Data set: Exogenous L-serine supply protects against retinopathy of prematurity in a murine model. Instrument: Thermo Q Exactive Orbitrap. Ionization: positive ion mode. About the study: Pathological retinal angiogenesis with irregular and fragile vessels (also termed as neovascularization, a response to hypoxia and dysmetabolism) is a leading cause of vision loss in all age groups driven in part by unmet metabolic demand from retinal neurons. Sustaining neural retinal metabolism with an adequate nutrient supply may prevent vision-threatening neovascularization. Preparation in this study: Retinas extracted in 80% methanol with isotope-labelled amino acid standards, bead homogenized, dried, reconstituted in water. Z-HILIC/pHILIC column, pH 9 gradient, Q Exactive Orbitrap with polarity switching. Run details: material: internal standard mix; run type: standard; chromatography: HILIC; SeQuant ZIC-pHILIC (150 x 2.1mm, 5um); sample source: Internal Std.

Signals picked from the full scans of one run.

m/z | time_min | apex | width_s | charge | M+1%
200.1275 | 2.44 | 7.4e3 | 156 | - | -
83.0861 | 2.44 | 5.9e3 | 50 | - | -
235.0602 | 2.47 | 2.2e4 | 161 | - | -
474.8926 | 2.47 | 1.0e4 | 149 | - | -
283.0443 | 2.47 | 8.4e3 | 71 | - | -
151.0113 | 2.47 | 7.2e3 | 49 | - | -
287.2208 | 2.47 | 6.8e3 | 23 | - | -
125.0902 | 2.49 | 2.0e4 | 164 | - | -
216.0349 | 2.49 | 6.7e3 | 21 | - | -
117.0660 | 2.51 | 5.7e4 | 5 | - | -
149.0819 | 2.51 | 5.7e4 | 5 | - | -
99.0669 | 2.51 | 5.7e4 | 5 | - | -
123.0666 | 2.51 | 5.6e4 | 5 | - | -
153.0768 | 2.51 | 5.5e4 | 5 | - | -
179.0923 | 2.51 | 5.5e4 | 5 | - | -
139.0977 | 2.51 | 5.3e4 | 7 | - | -
165.1131 | 2.51 | 5.0e4 | 194 | - | -
170.0921 | 2.51 | 4.9e4 | 5 | - | -
141.0769 | 2.51 | 4.8e4 | 5 | - | -
142.0974 | 2.51 | 4.7e4 | 5 | - | -
115.0867 | 2.51 | 4.7e4 | 5 | - | -
96.0561 | 2.51 | 4.4e4 | 5 | - | -
181.1079 | 2.51 | 4.2e4 | 5 | - | -
193.1080 | 2.51 | 4.1e4 | 5 | - | -
138.1024 | 2.51 | 4.1e4 | 5 | - | -
126.1026 | 2.51 | 4.0e4 | 5 | - | -
124.0506 | 2.51 | 3.9e4 | 5 | - | -
165.0768 | 2.51 | 3.9e4 | 5 | - | -
142.0610 | 2.51 | 3.7e4 | 5 | - | -
134.0712 | 2.51 | 3.6e4 | 5 | - | -
131.0814 | 2.51 | 3.6e4 | 5 | - | -
148.0866 | 2.51 | 3.5e4 | 5 | - | -
168.1128 | 2.51 | 3.5e4 | 5 | - | -
197.1027 | 2.51 | 3.4e4 | 9 | - | -
150.1023 | 2.51 | 3.4e4 | 5 | - | -
127.0502 | 2.51 | 3.2e4 | 5 | - | -
195.0871 | 2.51 | 3.1e4 | 5 | - | -
144.0765 | 2.51 | 3.1e4 | 8 | - | -
164.0928 | 2.51 | 3.1e4 | 7 | - | -
129.0658 | 2.51 | 2.9e4 | 5 | - | -
